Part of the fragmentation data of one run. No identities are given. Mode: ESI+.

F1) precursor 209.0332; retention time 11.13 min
Product m/z:
84.960,98.986,102.970,117.000,120.980,144.990,162.999,177.010,181.007
INTENSITY:
100,6,14,3,3,11,29,5,4

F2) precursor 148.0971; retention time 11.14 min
Product m/z:
84.960,88.076,102.970,120.981
INTENSITY:
100,4,16,4

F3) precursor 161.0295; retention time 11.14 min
Product m/z:
96.938,113.019,114.948,115.015,127.035,129.030,132.959,133.025,146.972,147.041
INTENSITY:
18,15,11,100,43,94,20,18,17,12

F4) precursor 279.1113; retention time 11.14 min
Product m/z:
84.960,158.928,187.064,204.933,205.074,223.085,232.928,233.069,250.938,251.079
INTENSITY:
24,20,20,15,100,34,79,34,43,17

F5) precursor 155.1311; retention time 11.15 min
Product m/z:
60.081,90.903,95.008,99.003,106.943,108.959,113.019,123.003,127.034,141.013
INTENSITY:
10,3,6,10,10,11,100,9,12,57

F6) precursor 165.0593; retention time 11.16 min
Product m/z:
84.960,102.970,104.948,106.964,116.986,120.020,120.981,121.017,134.996
INTENSITY:
100,16,11,11,7,12,5,5,8

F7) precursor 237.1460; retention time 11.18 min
Product m/z:
84.959,90.977,190.952,190.997,192.964,204.965,205.012,206.980,208.962,222.975
INTENSITY:
35,30,27,60,75,40,39,20,43,100

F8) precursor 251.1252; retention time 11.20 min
Product m/z:
98.984,188.969,192.962,205.011,206.979,218.980,219.049,223.092,236.991,251.123
INTENSITY:
10,9,4,7,26,8,3,5,17,100

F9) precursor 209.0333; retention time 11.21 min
Product m/z:
84.960,98.987,102.970,144.990,162.998,177.010,181.007
INTENSITY:
100,6,12,12,27,5,3

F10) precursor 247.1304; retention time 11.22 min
Product m/z:
84.960,158.928,176.937,182.902,184.910,204.933,219.024,232.928,233.044,247.128
INTENSITY:
44,47,27,35,25,43,30,92,36,100

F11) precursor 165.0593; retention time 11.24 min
Product m/z:
84.960,102.970,104.948,106.964,116.986,120.020,120.981,121.016,134.996
INTENSITY:
100,16,10,11,7,12,5,5,8

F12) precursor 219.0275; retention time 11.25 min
Product m/z:
84.960,141.000,156.991,173.014,175.002,187.000,190.994,203.143,205.012,219.030
INTENSITY:
5,8,3,3,18,16,18,25,100,14

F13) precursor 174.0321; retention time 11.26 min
Product m/z:
98.959,114.964,117.966,131.982,132.081,159.015,160.014,160.963,161.010,174.032
INTENSITY:
27,10,8,11,13,12,100,8,37,9

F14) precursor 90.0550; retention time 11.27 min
Product m/z:
72.081,90.055
INTENSITY:
100,20

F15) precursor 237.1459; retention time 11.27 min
Product m/z:
84.960,90.977,190.953,190.998,192.964,204.967,205.014,208.960,222.974,237.149
INTENSITY:
12,13,9,18,20,11,12,15,39,100

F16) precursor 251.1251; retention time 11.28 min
Product m/z:
98.984,149.059,188.969,192.963,205.012,205.122,206.980,218.982,233.116,236.990
INTENSITY:
36,28,36,17,27,26,100,28,44,67

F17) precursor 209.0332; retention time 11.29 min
Product m/z:
84.960,98.987,102.970,120.981,144.990,162.999,163.039,177.011,181.007
INTENSITY:
100,5,14,4,11,29,4,5,4

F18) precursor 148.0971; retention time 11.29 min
Product m/z:
84.960,88.076,102.970,120.981,121.028
INTENSITY:
100,4,15,4,6

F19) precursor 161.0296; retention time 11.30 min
Product m/z:
96.938,113.019,114.948,115.015,127.035,129.030,132.959,133.025,146.972,147.041
INTENSITY:
18,14,12,100,41,95,18,21,16,10

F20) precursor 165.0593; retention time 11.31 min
Product m/z:
84.960,102.970,104.948,106.964,116.986,120.020,120.981,121.017,134.996
INTENSITY:
100,14,10,11,7,11,4,6,7

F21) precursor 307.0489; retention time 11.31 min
Product m/z:
84.960,165.049,207.026,225.044,232.930,243.054,250.938,251.024,269.033,307.049
INTENSITY:
61,38,35,97,62,22,32,55,96,100

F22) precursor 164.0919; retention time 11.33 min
Product m/z:
72.937,88.968,90.948,99.935,101.008,104.963,117.946,119.019,132.958,150.969
INTENSITY:
22,37,22,51,22,100,46,69,30,24

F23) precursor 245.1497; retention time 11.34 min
Product m/z:
84.960,157.098,183.912,198.987,199.943,201.922,213.959,217.953,231.969,245.147
INTENSITY:
5,15,47,7,17,5,12,18,9,100

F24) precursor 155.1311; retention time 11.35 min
Product m/z:
60.081,80.993,95.008,99.003,106.943,108.959,113.019,123.003,127.034,141.013
INTENSITY:
10,3,5,10,12,11,100,9,11,55

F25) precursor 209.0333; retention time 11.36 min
Product m/z:
84.960,98.987,102.970,144.991,162.999,177.013,181.008
INTENSITY:
100,7,13,13,26,4,4

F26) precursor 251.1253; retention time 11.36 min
Product m/z:
98.984,149.060,188.969,192.964,205.008,205.123,206.980,218.981,233.116,236.990
INTENSITY:
38,36,36,16,34,42,100,38,40,73

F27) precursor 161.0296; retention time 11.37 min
Product m/z:
96.938,113.019,114.948,115.014,127.035,129.030,132.959,133.025,146.972,147.041
INTENSITY:
19,13,12,100,45,96,19,19,17,12

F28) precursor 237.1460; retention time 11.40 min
Product m/z:
84.959,90.977,190.952,190.997,192.964,204.965,205.012,208.961,222.974,237.148
INTENSITY:
6,6,5,10,12,6,6,10,19,100

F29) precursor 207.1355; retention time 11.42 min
Product m/z:
84.960,98.960,142.950,146.968,160.960,164.978,165.008,178.958,192.969,207.137
INTENSITY:
46,76,36,27,64,27,18,38,41,100

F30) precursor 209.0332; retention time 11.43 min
Product m/z:
84.960,98.986,102.970,120.981,144.990,162.999,177.009,181.007
INTENSITY:
100,5,15,4,11,31,6,4

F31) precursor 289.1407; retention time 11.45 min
Product m/z:
84.960,90.977,220.935,224.916,242.929,257.114,258.115,260.938,275.115,289.138
INTENSITY:
9,42,21,7,41,100,6,12,6,62

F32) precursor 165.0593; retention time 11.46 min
Product m/z:
84.960,102.970,104.948,106.964,116.986,120.020,120.981,121.016,134.996
INTENSITY:
100,15,11,12,7,12,5,6,7

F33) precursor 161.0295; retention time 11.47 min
Product m/z:
96.938,113.019,114.948,115.015,127.035,129.030,132.958,133.025,146.972,147.041
INTENSITY:
17,16,12,100,43,96,19,20,17,11

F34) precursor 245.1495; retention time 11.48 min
Product m/z:
157.097,183.912,198.985,199.943,201.923,203.938,213.959,217.954,231.969,245.150
INTENSITY:
10,35,7,12,18,9,13,23,11,100

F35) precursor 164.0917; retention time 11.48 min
Product m/z:
72.937,88.968,90.948,99.935,101.008,104.963,117.946,119.019,132.958,150.969
INTENSITY:
24,37,23,51,24,100,51,74,30,24

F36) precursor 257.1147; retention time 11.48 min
Product m/z:
84.960,200.918,210.950,214.933,216.914,224.964,228.961,234.924,242.928,257.112
INTENSITY:
31,13,40,9,9,6,18,10,75,100

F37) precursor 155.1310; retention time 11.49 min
Product m/z:
60.081,90.903,95.008,99.003,106.943,108.959,113.019,123.003,127.034,141.013
INTENSITY:
10,3,6,10,12,11,100,9,10,58

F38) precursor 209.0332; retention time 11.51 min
Product m/z:
84.960,98.986,100.958,102.970,117.000,120.981,144.990,162.999,177.008,181.006
INTENSITY:
100,6,3,15,3,4,12,30,5,3

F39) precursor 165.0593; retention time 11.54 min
Product m/z:
84.960,102.970,104.948,106.964,116.986,120.020,120.981,121.016,134.996
INTENSITY:
100,16,12,12,7,13,5,7,8

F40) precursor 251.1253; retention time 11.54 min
Product m/z:
84.959,98.984,188.969,205.010,206.979,218.981,219.051,220.994,236.991,251.123
INTENSITY:
2,6,6,6,16,6,2,2,11,100

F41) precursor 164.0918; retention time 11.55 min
Product m/z:
72.937,88.968,90.948,99.935,101.008,104.963,117.946,119.019,132.958,150.969
INTENSITY:
21,37,24,49,24,100,46,67,29,23

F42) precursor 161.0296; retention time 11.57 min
Product m/z:
96.938,113.019,114.948,115.014,127.034,129.030,132.958,133.025,146.972,147.041
INTENSITY:
17,16,11,100,44,98,19,19,16,13

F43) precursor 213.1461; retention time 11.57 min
Product m/z:
56.965,84.960,88.952,141.000,158.027,168.974,181.053,198.988,199.064,213.149
INTENSITY:
10,29,10,20,16,11,10,24,100,69

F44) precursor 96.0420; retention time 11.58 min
Product m/z:
55.055,68.050,69.045,96.045
INTENSITY:
6,8,13,100

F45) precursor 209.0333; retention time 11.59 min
Product m/z:
84.960,98.987,102.970,116.998,120.981,144.990,162.999,177.009,181.005
INTENSITY:
100,6,15,3,4,11,29,5,4

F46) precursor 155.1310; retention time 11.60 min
Product m/z:
60.081,80.993,95.008,99.003,106.943,108.959,113.019,123.003,127.035,141.013
INTENSITY:
11,4,6,11,12,12,100,8,10,55

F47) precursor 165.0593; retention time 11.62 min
Product m/z:
84.960,102.970,104.948,106.964,116.986,120.020,120.981,121.016,134.996,138.031
INTENSITY:
100,15,12,13,7,13,5,6,7,3

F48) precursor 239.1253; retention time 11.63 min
Product m/z:
56.965,71.952,84.960,180.174,207.136,211.064,225.081,226.181,229.075,239.123
INTENSITY:
53,12,19,10,13,82,9,9,46,100

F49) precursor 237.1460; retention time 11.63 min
Product m/z:
84.960,90.977,190.951,190.997,192.964,204.965,205.012,206.980,208.960,222.974
INTENSITY:
35,34,23,51,60,32,30,21,44,100

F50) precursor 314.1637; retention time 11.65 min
Product m/z:
282.137,300.148,301.150,314.165
INTENSITY:
35,100,4,12

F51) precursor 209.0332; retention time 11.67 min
Product m/z:
84.960,98.987,102.970,116.997,120.981,144.990,162.998,177.010,181.007
INTENSITY:
100,6,14,3,4,10,29,5,3

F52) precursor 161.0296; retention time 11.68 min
Product m/z:
96.938,113.019,114.948,115.014,127.035,129.030,132.959,133.025,146.972,147.041
INTENSITY:
19,14,12,100,43,96,17,19,15,12

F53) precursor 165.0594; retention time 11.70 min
Product m/z:
84.960,102.970,104.948,106.964,116.986,120.020,120.981,121.017,134.996,138.031
INTENSITY:
100,15,12,12,8,13,5,7,8,3

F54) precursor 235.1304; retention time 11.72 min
Product m/z:
84.959,100.991,119.001,145.017,163.027,179.107,189.043,203.063,207.054,235.130
INTENSITY:
9,17,14,11,43,7,47,6,100,90

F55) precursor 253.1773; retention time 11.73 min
Product m/z:
84.960,90.977,98.984,160.923,188.919,206.929,208.977,221.151,224.937,238.943
INTENSITY:
16,13,20,9,7,24,6,100,27,20

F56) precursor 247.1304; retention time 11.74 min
Product m/z:
84.960,158.928,182.903,184.912,200.948,204.933,219.025,232.927,233.044,247.129
INTENSITY:
23,24,17,15,13,18,18,49,17,100

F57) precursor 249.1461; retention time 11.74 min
Product m/z:
84.960,174.902,192.911,202.895,203.024,204.986,217.120,220.905,238.919,249.148
INTENSITY:
4,4,6,7,5,4,58,20,4,100

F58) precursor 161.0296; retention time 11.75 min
Product m/z:
96.938,113.019,114.948,115.014,127.034,129.030,132.958,133.025,146.972,147.041
INTENSITY:
17,14,12,100,45,98,18,19,18,13

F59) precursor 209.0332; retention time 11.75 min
Product m/z:
84.960,98.986,100.958,102.970,120.981,144.990,162.998,177.009,181.008
INTENSITY:
100,6,3,14,3,10,27,6,4

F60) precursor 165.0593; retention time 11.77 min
Product m/z:
84.960,102.970,104.948,104.964,106.964,116.986,120.020,120.981,121.016,134.996
INTENSITY:
100,13,13,4,13,7,15,4,7,7

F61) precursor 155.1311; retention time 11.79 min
Product m/z:
60.081,90.903,95.008,99.003,106.943,108.959,113.019,123.003,127.034,141.013
INTENSITY:
13,4,5,10,13,13,100,9,11,55

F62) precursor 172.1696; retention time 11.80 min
Product m/z:
80.945,96.963,116.966,130.982,144.997,156.997,158.017,158.964,159.013,172.170
INTENSITY:
4,10,10,12,8,6,13,3,100,8

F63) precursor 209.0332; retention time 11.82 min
Product m/z:
84.960,98.986,100.958,102.970,120.981,144.990,162.998,177.009,181.006
INTENSITY:
100,5,3,14,4,10,27,5,4

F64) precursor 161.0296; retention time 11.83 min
Product m/z:
96.938,113.019,114.948,115.014,127.034,129.030,132.958,133.025,146.972,147.041
INTENSITY:
16,15,12,99,43,100,17,20,16,13

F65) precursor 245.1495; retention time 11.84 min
Product m/z:
157.097,183.912,199.943,201.922,213.959,217.074,217.954,231.969,235.085,245.150
INTENSITY:
9,29,10,15,11,36,21,10,13,100

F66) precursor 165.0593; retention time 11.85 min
Product m/z:
84.960,102.970,104.948,106.964,116.986,120.020,120.981,121.016,134.996,138.030
INTENSITY:
100,15,13,13,7,14,5,7,7,3

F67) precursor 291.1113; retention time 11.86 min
Product m/z:
84.960,199.064,217.075,235.085,245.068,246.055,248.942,261.889,263.077,277.921
INTENSITY:
13,16,100,33,30,12,8,11,20,9

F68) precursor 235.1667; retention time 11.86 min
Product m/z:
56.965,84.960,100.991,119.002,145.017,163.028,179.108,189.043,207.054,235.170
INTENSITY:
5,7,10,11,10,28,5,28,70,100

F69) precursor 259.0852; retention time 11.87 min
Product m/z:
84.960,168.925,185.928,186.936,203.938,212.946,213.960,217.075,230.957,231.970
INTENSITY:
74,35,35,32,63,97,55,44,100,45

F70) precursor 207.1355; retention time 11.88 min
Product m/z:
84.960,98.959,142.950,146.967,160.960,164.978,165.007,178.958,192.969,207.136
INTENSITY:
40,54,34,22,52,20,13,41,35,100

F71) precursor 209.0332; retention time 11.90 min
Product m/z:
84.960,98.987,102.970,144.990,162.999,177.009,181.005
INTENSITY:
100,6,14,10,28,5,4

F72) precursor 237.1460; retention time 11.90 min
Product m/z:
84.960,90.977,190.950,190.995,192.964,204.965,205.011,208.961,222.975,237.149
INTENSITY:
11,12,10,20,17,8,13,18,29,100

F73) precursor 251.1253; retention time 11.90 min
Product m/z:
84.960,98.984,188.970,192.964,205.009,206.979,218.983,219.051,236.989,251.125
INTENSITY:
7,23,22,8,21,55,18,8,35,100

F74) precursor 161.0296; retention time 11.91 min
Product m/z:
96.938,113.019,114.949,115.015,127.035,129.030,132.958,133.025,146.972,147.040
INTENSITY:
15,14,11,100,44,98,18,20,15,12

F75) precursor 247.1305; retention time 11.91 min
Product m/z:
84.960,158.928,176.938,189.017,204.932,219.026,219.089,232.927,233.043,247.128
INTENSITY:
32,26,15,14,22,23,29,50,21,100

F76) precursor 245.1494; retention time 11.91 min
Product m/z:
157.097,183.912,199.943,201.923,203.939,213.959,217.954,219.933,231.969,245.150
INTENSITY:
9,26,8,15,7,10,16,5,8,100

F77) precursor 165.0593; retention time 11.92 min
Product m/z:
84.960,102.970,104.948,106.964,116.986,120.020,120.981,121.016,134.996,138.030
INTENSITY:
100,15,13,13,7,15,5,7,7,3

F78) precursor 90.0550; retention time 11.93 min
Product m/z:
72.081,90.055
INTENSITY:
100,22

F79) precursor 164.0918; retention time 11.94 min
Product m/z:
72.937,88.968,90.948,99.935,101.008,104.963,117.946,119.019,132.958,150.969
INTENSITY:
23,41,23,58,26,100,53,76,31,25

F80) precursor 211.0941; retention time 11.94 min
Product m/z:
80.948,84.960,104.963,109.100,132.903,150.968,153.055,181.050,196.998,211.093
INTENSITY:
21,27,13,12,14,14,30,25,21,100

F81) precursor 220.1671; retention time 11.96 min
Product m/z:
84.960,90.977,106.086,175.028,187.988,191.984,192.986,203.064,204.148,206.011
INTENSITY:
32,100,14,9,5,8,12,6,8,14

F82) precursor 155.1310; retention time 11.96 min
Product m/z:
60.081,90.903,95.008,99.003,106.943,108.959,113.019,123.003,127.034,141.013
INTENSITY:
12,3,6,11,14,14,100,9,10,56

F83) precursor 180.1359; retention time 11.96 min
Product m/z:
84.960,102.970,116.986,120.981,134.996
INTENSITY:
100,15,9,4,10

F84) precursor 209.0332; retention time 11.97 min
Product m/z:
84.960,98.986,100.958,102.970,116.998,120.981,144.990,162.999,177.010,181.006
INTENSITY:
100,5,3,16,3,4,9,30,6,4

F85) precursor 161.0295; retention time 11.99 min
Product m/z:
96.937,113.019,114.948,115.014,127.035,129.030,132.958,133.025,146.972,147.041
INTENSITY:
17,14,10,100,42,97,17,18,14,12

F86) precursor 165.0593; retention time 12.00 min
Product m/z:
84.960,102.970,104.948,106.964,116.986,120.020,120.981,121.016,134.996,138.030
INTENSITY:
100,14,14,14,7,15,5,7,7,4

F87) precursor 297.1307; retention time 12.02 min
Product m/z:
84.960,176.900,194.911,224.922,237.909,250.900,253.866,268.911,269.911,297.131
INTENSITY:
16,6,9,5,5,10,9,12,6,100

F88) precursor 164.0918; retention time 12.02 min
Product m/z:
72.937,88.968,90.948,99.935,101.008,104.963,117.946,119.019,132.958,150.969
INTENSITY:
22,38,24,53,28,100,53,80,30,23

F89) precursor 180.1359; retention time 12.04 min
Product m/z:
84.960,102.970,116.986,120.981,134.996
INTENSITY:
100,16,9,4,11

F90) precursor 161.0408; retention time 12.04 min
Product m/z:
96.938,113.019,114.948,115.015,127.035,129.030,132.958,133.025,146.973,147.041
INTENSITY:
16,15,11,100,45,97,18,21,16,13

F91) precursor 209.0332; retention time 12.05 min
Product m/z:
84.960,98.987,100.958,102.970,120.981,144.990,162.998,177.010,181.005
INTENSITY:
100,6,3,15,4,10,28,5,4

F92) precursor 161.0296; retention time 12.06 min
Product m/z:
96.938,113.019,114.948,115.015,127.035,129.030,132.959,133.025,146.972,147.041
INTENSITY:
15,14,10,100,45,100,17,21,15,12

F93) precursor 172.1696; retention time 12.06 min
Product m/z:
80.945,96.963,116.966,130.982,144.997,156.997,158.017,158.964,159.013,172.170
INTENSITY:
5,10,10,13,8,6,14,4,100,11

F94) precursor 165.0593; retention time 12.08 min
Product m/z:
84.960,102.970,104.948,105.965,106.964,116.986,120.020,120.981,121.017,134.996
INTENSITY:
100,13,14,4,15,7,15,4,8,7

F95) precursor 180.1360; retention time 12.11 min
Product m/z:
84.960,102.970,116.986,120.981,134.996
INTENSITY:
100,16,9,4,11

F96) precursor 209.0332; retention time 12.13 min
Product m/z:
84.960,98.987,100.958,102.970,120.981,144.990,162.998,177.009,181.005
INTENSITY:
100,5,4,13,3,12,27,6,4

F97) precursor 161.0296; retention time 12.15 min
Product m/z:
96.937,113.019,114.948,115.014,127.034,129.030,132.958,133.025,146.973,147.041
INTENSITY:
16,14,11,100,42,93,17,20,15,11

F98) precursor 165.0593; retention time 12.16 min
Product m/z:
84.960,91.939,102.970,104.948,106.964,116.986,120.020,120.981,121.016,134.996
INTENSITY:
100,4,14,15,15,8,18,5,8,7

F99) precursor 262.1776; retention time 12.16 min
Product m/z:
84.960,174.901,192.911,205.936,206.087,216.951,220.905,234.963,248.901,248.971
INTENSITY:
90,27,44,23,24,100,18,74,35,20

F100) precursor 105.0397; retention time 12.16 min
Product m/z:
60.044,70.065,88.076,88.087
INTENSITY:
13,61,100,13

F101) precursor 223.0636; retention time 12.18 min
Product m/z:
84.959,145.966,149.023,163.028,163.977,177.963,191.026,207.032,209.011,223.063
INTENSITY:
9,11,9,11,14,12,8,22,13,100

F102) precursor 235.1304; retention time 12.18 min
Product m/z:
100.991,119.002,145.017,163.028,172.116,179.106,181.038,189.044,207.054,235.130
INTENSITY:
8,8,7,24,3,3,4,24,56,100

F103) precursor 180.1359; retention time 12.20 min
Product m/z:
84.960,102.970,116.986,120.981,134.996
INTENSITY:
100,15,9,4,10

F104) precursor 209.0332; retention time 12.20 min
Product m/z:
84.960,98.986,100.958,102.970,144.990,162.997,177.007,181.006,193.122
INTENSITY:
100,6,4,12,13,23,5,3,5

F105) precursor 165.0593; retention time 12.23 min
Product m/z:
84.960,102.970,104.948,106.964,116.986,120.020,120.981,121.016,134.996,138.030
INTENSITY:
100,13,15,16,7,17,5,8,7,4

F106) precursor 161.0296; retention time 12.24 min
Product m/z:
96.938,113.019,114.948,115.015,127.035,129.030,132.959,133.025,146.973,147.041
INTENSITY:
17,15,11,100,43,97,16,19,14,11

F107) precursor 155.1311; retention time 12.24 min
Product m/z:
60.081,80.993,95.008,99.003,106.943,108.959,113.019,123.003,127.034,141.013
INTENSITY:
15,3,6,10,15,17,100,10,11,56

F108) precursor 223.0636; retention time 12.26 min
Product m/z:
84.960,145.967,149.023,163.028,163.977,177.964,191.023,207.032,209.011,223.062
INTENSITY:
7,8,6,6,7,10,6,21,16,100

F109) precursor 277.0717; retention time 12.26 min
Product m/z:
57.070,84.960,213.044,231.055,231.106,248.934,249.118,262.927,262.984,277.072
INTENSITY:
4,6,4,8,5,5,8,7,3,100

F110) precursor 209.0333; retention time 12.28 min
Product m/z:
84.960,98.987,100.958,102.970,120.981,144.990,162.998,177.010,181.003
INTENSITY:
100,6,3,14,4,10,27,5,3

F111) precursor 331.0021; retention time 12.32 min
Product m/z:
98.984,174.992,176.989,252.996
INTENSITY:
100,10,20,4

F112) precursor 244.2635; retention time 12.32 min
Product m/z:
58.065,76.076,157.097,171.091,189.048,203.063,204.071,236.062,244.263
INTENSITY:
3,3,4,8,94,6,41,4,100

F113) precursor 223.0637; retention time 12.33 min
Product m/z:
84.960,145.966,163.028,163.977,177.963,177.994,191.022,207.032,209.011,223.063
INTENSITY:
7,7,5,8,7,4,4,21,15,100

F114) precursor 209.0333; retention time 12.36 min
Product m/z:
84.960,98.986,100.958,102.970,120.981,144.990,162.998,177.007,181.007
INTENSITY:
100,5,3,15,4,10,27,6,4

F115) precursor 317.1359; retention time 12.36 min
Product m/z:
84.960,165.048,230.053,242.930,257.157,271.122,287.018,302.944,303.896,305.029
INTENSITY:
67,55,31,100,30,39,34,65,27,48

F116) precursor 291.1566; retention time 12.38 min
Product m/z:
84.960,88.022,231.090,244.927,245.066,248.944,258.160,261.890,277.921,291.154
INTENSITY:
14,42,5,6,11,5,10,13,13,100

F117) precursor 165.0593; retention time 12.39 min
Product m/z:
84.960,102.970,104.948,106.964,116.986,120.020,120.981,121.016,134.996,152.970
INTENSITY:
100,14,16,16,7,18,5,9,8,4

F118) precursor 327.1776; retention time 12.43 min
Product m/z:
84.960,98.984,174.991,250.998,296.973,299.028,317.038,327.177
INTENSITY:
3,79,21,4,2,9,4,100

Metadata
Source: Mus musculus
Mass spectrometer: Q Exactive HF
Material: pancreatic islets
Study: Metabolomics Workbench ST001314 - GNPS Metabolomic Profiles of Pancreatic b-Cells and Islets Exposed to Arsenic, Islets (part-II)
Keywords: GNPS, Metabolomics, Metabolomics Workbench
